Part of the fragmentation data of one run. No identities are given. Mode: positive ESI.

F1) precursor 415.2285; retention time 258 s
| Peak m/z | Height |
| :-: | :-: |
| 415.2324 | 100 |
| 261.1064 | 62 |
| 233.0561 | 31 |
| 230.2105 | 31 |
| 259.0998 | 30 |
| 233.1065 | 29 |
| 261.0769 | 29 |
| 262.1071 | 24 |
| 131.0694 | 23 |
| 233.0804 | 23 |
| 227.1338 | 21 |
| 413.2018 | 21 |
| 189.0897 | 20 |
| 389.1464 | 19 |

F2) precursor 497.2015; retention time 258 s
| Peak m/z | Height |
| :-: | :-: |
| 261.1078 | 100 |
| 497.2032 | 50 |
| 259.0921 | 14 |
| 262.0955 | 11 |
| 259.0753 | 11 |
| 261.0549 | 10 |
| 337.1071 | 7 |
| 317.1242 | 6 |
| 377.1551 | 5 |
| 495.2498 | 5 |
| 377.1223 | 5 |
| 163.0766 | 5 |
| 299.0804 | 5 |
| 280.1768 | 5 |

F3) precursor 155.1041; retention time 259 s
| Peak m/z | Height |
| :-: | :-: |
| 109.1006 | 100 |
| 137.0952 | 27 |
| 110.0895 | 14 |
| 93.0747 | 11 |
| 95.0515 | 10 |
| 138.0912 | 9 |
| 113.0476 | 8 |
| 100.9922 | 7 |
| 95.0835 | 6 |
| 145.0140 | 2 |

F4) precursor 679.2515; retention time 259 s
| Peak m/z | Height |
| :-: | :-: |
| 365.1348 | 100 |
| 337.1004 | 37 |
| 366.1400 | 12 |
| 338.1059 | 9 |
| 363.1732 | 7 |
| 365.0431 | 4 |
| 365.0609 | 3 |
| 366.0810 | 3 |
| 229.1065 | 3 |
| 367.1393 | 3 |
| 107.0513 | 3 |
| 171.9089 | 2 |
| 364.9520 | 2 |
| 338.0471 | 2 |

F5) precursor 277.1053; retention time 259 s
| Peak m/z | Height |
| :-: | :-: |
| 157.0767 | 100 |
| 233.1081 | 58 |
| 179.0814 | 50 |
| 261.1504 | 37 |
| 177.1621 | 33 |
| 205.1023 | 33 |
| 175.1128 | 29 |
| 202.0499 | 27 |
| 121.0907 | 26 |
| 139.0895 | 26 |
| 243.1323 | 26 |
| 91.0570 | 26 |
| 171.0472 | 25 |
| 272.0632 | 22 |

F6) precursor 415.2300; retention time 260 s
| Peak m/z | Height |
| :-: | :-: |
| 415.2251 | 100 |
| 189.1042 | 26 |
| 227.1228 | 15 |
| 235.1280 | 15 |
| 227.1017 | 14 |
| 397.2302 | 14 |
| 107.0787 | 11 |
| 171.0412 | 9 |
| 307.1125 | 8 |
| 301.0801 | 8 |
| 125.0916 | 8 |
| 235.0566 | 7 |
| 304.1143 | 7 |
| 261.1155 | 7 |

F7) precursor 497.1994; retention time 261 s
| Peak m/z | Height |
| :-: | :-: |
| 261.1090 | 100 |
| 497.1946 | 39 |
| 233.0828 | 15 |
| 377.1584 | 15 |
| 262.1063 | 11 |
| 337.0756 | 10 |
| 317.1345 | 8 |
| 260.9968 | 8 |
| 396.1741 | 7 |
| 117.0488 | 7 |
| 121.0685 | 7 |
| 286.1138 | 7 |
| 341.0967 | 7 |
| 441.0409 | 6 |

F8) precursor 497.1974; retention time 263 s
| Peak m/z | Height |
| :-: | :-: |
| 261.1008 | 100 |
| 497.1951 | 95 |
| 437.1830 | 22 |
| 377.1475 | 15 |
| 259.0850 | 14 |
| 483.3589 | 12 |
| 257.1099 | 11 |
| 132.0866 | 10 |
| 235.1272 | 9 |
| 261.0441 | 9 |
| 262.0921 | 9 |
| 239.1149 | 9 |
| 481.1977 | 9 |
| 285.1107 | 9 |

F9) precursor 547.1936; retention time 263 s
| Peak m/z | Height |
| :-: | :-: |
| 337.1027 | 100 |
| 338.1051 | 32 |
| 233.0755 | 15 |
| 393.1965 | 4 |
| 339.1089 | 4 |
| 329.1890 | 4 |
| 235.0576 | 3 |
| 337.0218 | 3 |
| 249.1141 | 3 |
| 261.1337 | 3 |
| 181.0845 | 3 |
| 262.1066 | 3 |
| 225.1101 | 2 |
| 495.2536 | 2 |

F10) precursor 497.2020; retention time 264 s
| Peak m/z | Height |
| :-: | :-: |
| 497.2013 | 100 |
| 261.1068 | 85 |
| 377.1612 | 23 |
| 233.0832 | 21 |
| 437.1771 | 21 |
| 262.0999 | 12 |
| 495.2534 | 11 |
| 175.1056 | 11 |
| 239.1313 | 10 |
| 236.1345 | 8 |
| 438.1586 | 8 |
| 262.1258 | 8 |
| 421.9781 | 7 |
| 425.2826 | 7 |

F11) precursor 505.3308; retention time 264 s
| Peak m/z | Height |
| :-: | :-: |
| 505.3319 | 100 |
| 503.2092 | 7 |
| 336.1542 | 6 |
| 393.1746 | 6 |
| 143.0973 | 6 |
| 251.1254 | 6 |
| 262.0846 | 5 |
| 449.2739 | 5 |
| 217.0218 | 5 |
| 487.3509 | 5 |
| 502.3665 | 5 |
| 261.1223 | 5 |
| 340.0760 | 5 |
| 487.2505 | 5 |

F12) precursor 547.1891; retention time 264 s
| Peak m/z | Height |
| :-: | :-: |
| 337.1016 | 100 |
| 233.0734 | 17 |
| 338.1018 | 14 |
| 338.0708 | 7 |
| 263.1588 | 3 |
| 353.1546 | 3 |
| 109.1017 | 3 |
| 234.0279 | 3 |
| 449.2429 | 2 |
| 311.2490 | 2 |
| 193.0712 | 2 |
| 261.1028 | 2 |
| 489.1565 | 2 |
| 247.1647 | 2 |

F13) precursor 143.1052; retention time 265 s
| Peak m/z | Height |
| :-: | :-: |
| 143.1041 | 100 |
| 122.0086 | 5 |

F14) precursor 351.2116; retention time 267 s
| Peak m/z | Height |
| :-: | :-: |
| 351.2108 | 100 |
| 349.1964 | 36 |
| 155.1044 | 8 |
| 315.0598 | 8 |
| 333.3163 | 7 |
| 327.1663 | 6 |
| 220.0081 | 6 |
| 223.1027 | 6 |
| 137.0719 | 6 |
| 243.1224 | 5 |
| 278.2288 | 5 |
| 210.1030 | 5 |
| 128.0212 | 5 |
| 189.0843 | 5 |

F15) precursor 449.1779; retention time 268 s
| Peak m/z | Height |
| :-: | :-: |
| 449.1729 | 100 |
| 233.0717 | 15 |
| 447.2469 | 14 |
| 447.2901 | 12 |
| 351.1063 | 10 |
| 413.2851 | 9 |
| 110.0953 | 9 |
| 166.9660 | 8 |
| 225.0936 | 8 |
| 407.0554 | 8 |
| 269.1562 | 8 |
| 345.1548 | 8 |
| 131.0818 | 7 |
| 211.1005 | 7 |

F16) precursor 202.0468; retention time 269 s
| Peak m/z | Height |
| :-: | :-: |
| 202.0479 | 100 |
| 109.1017 | 15 |
| 159.0804 | 15 |
| 159.9564 | 15 |
| 97.9663 | 13 |
| 183.1195 | 3 |

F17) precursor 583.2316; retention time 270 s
| Peak m/z | Height |
| :-: | :-: |
| 583.2387 | 100 |
| 523.2005 | 11 |
| 463.1863 | 9 |
| 201.1246 | 8 |
| 283.1271 | 8 |
| 524.2073 | 7 |
| 337.0942 | 5 |
| 523.1098 | 5 |
| 143.0820 | 5 |
| 373.1182 | 5 |
| 462.8865 | 5 |
| 295.2194 | 5 |
| 297.1048 | 4 |
| 343.1439 | 4 |

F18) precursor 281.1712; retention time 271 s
| Peak m/z | Height |
| :-: | :-: |
| 281.1684 | 100 |
| 191.1794 | 26 |
| 265.2428 | 21 |
| 263.2226 | 19 |
| 224.0498 | 16 |
| 263.0977 | 16 |
| 179.1464 | 13 |
| 239.1106 | 13 |
| 247.1656 | 13 |
| 187.1117 | 13 |
| 216.0282 | 13 |
| 125.0891 | 12 |
| 165.0853 | 12 |
| 178.9667 | 11 |

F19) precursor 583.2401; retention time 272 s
| Peak m/z | Height |
| :-: | :-: |
| 583.2333 | 100 |
| 523.2236 | 17 |
| 581.3622 | 8 |
| 463.1949 | 7 |
| 201.1259 | 7 |
| 403.1846 | 6 |
| 267.1573 | 6 |
| 183.1246 | 5 |
| 143.0831 | 5 |
| 581.3245 | 5 |
| 524.2005 | 5 |
| 117.0553 | 5 |
| 307.1695 | 5 |
| 524.2277 | 5 |

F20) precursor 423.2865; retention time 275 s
| Peak m/z | Height |
| :-: | :-: |
| 240.2284 | 100 |
| 421.1502 | 22 |
| 421.1878 | 22 |
| 421.2589 | 11 |
| 180.9904 | 10 |
| 241.2282 | 9 |
| 407.2343 | 9 |
| 253.1043 | 8 |
| 197.0909 | 7 |
| 286.0594 | 7 |
| 165.1651 | 7 |
| 151.1082 | 7 |
| 192.9917 | 7 |
| 336.6836 | 7 |

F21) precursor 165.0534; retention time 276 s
| Peak m/z | Height |
| :-: | :-: |
| 165.0511 | 100 |
| 133.0507 | 4 |
| 121.0215 | 4 |
| 105.0394 | 4 |
| 106.0149 | 4 |

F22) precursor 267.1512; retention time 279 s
| Peak m/z | Height |
| :-: | :-: |
| 267.1540 | 100 |
| 251.1767 | 20 |
| 249.1476 | 17 |
| 248.1280 | 14 |
| 223.0548 | 14 |
| 113.0736 | 13 |
| 209.1153 | 13 |
| 265.2521 | 11 |
| 149.0027 | 10 |
| 249.0681 | 10 |
| 181.0255 | 10 |
| 221.0408 | 10 |
| 227.0406 | 9 |
| 243.0287 | 8 |

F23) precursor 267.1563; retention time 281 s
| Peak m/z | Height |
| :-: | :-: |
| 149.0556 | 100 |
| 203.1335 | 91 |
| 123.1096 | 71 |
| 109.0917 | 69 |
| 248.1345 | 62 |
| 249.1437 | 60 |
| 95.0798 | 58 |
| 239.1857 | 53 |
| 154.1098 | 51 |
| 231.0527 | 45 |
| 221.1199 | 44 |
| 239.1111 | 42 |
| 119.0622 | 41 |
| 244.9818 | 41 |

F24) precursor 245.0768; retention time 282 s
| Peak m/z | Height |
| :-: | :-: |
| 245.0744 | 100 |
| 185.0822 | 17 |
| 163.0737 | 16 |
| 127.0744 | 15 |
| 227.0812 | 12 |
| 229.1449 | 11 |
| 225.1791 | 10 |
| 208.1382 | 8 |
| 191.0544 | 6 |

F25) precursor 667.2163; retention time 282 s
| Peak m/z | Height |
| :-: | :-: |
| 337.1012 | 100 |
| 353.0983 | 79 |
| 338.1096 | 17 |
| 354.1017 | 15 |
| 549.2362 | 7 |
| 339.1028 | 6 |
| 227.1337 | 5 |
| 609.2039 | 4 |
| 609.2482 | 4 |
| 337.1945 | 4 |
| 353.1891 | 4 |
| 185.1266 | 3 |
| 169.1028 | 3 |
| 105.0682 | 3 |

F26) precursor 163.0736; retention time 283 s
| Peak m/z | Height |
| :-: | :-: |
| 163.0733 | 100 |
| 105.0330 | 23 |
| 135.9632 | 14 |

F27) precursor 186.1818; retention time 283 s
| Peak m/z | Height |
| :-: | :-: |
| 186.1841 | 100 |
| 116.0954 | 34 |
| 167.1091 | 9 |
| 157.0866 | 6 |
| 171.0385 | 4 |

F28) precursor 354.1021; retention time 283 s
| Peak m/z | Height |
| :-: | :-: |
| 354.0989 | 100 |
| 149.0612 | 47 |
| 310.2071 | 46 |
| 209.1108 | 42 |
| 222.0739 | 40 |
| 263.1061 | 40 |
| 180.0894 | 39 |
| 352.3083 | 39 |
| 263.0826 | 37 |
| 338.2852 | 37 |
| 283.1586 | 36 |
| 223.1106 | 35 |
| 265.2437 | 35 |
| 336.2150 | 32 |

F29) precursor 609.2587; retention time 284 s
| Peak m/z | Height |
| :-: | :-: |
| 609.2515 | 100 |
| 549.2311 | 27 |
| 365.1357 | 22 |
| 549.2588 | 16 |
| 549.1887 | 12 |
| 337.1076 | 11 |
| 227.1257 | 11 |
| 489.1873 | 10 |
| 291.1504 | 9 |
| 607.3770 | 8 |
| 366.1281 | 8 |
| 369.1689 | 7 |
| 173.0923 | 7 |
| 270.1364 | 7 |

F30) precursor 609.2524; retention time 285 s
| Peak m/z | Height |
| :-: | :-: |
| 609.2462 | 100 |
| 337.1079 | 27 |
| 365.1330 | 22 |
| 549.1970 | 18 |
| 549.2307 | 14 |
| 193.1113 | 13 |
| 550.2195 | 13 |
| 489.2188 | 12 |
| 297.0735 | 11 |
| 227.1419 | 10 |
| 337.1803 | 9 |
| 412.1838 | 9 |
| 293.1589 | 9 |
| 333.1809 | 9 |

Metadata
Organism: Homo sapiens
Instrument: maXis
Preparation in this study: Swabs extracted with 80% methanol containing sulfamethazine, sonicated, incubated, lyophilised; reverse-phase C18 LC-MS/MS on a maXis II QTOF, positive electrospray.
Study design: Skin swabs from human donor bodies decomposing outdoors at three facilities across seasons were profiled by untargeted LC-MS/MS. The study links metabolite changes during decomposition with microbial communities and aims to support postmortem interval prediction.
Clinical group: deceased
Material: skin swab
Treatment: decomposition of donor body outdoors
Method: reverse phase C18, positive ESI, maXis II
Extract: 80% methanol
Title: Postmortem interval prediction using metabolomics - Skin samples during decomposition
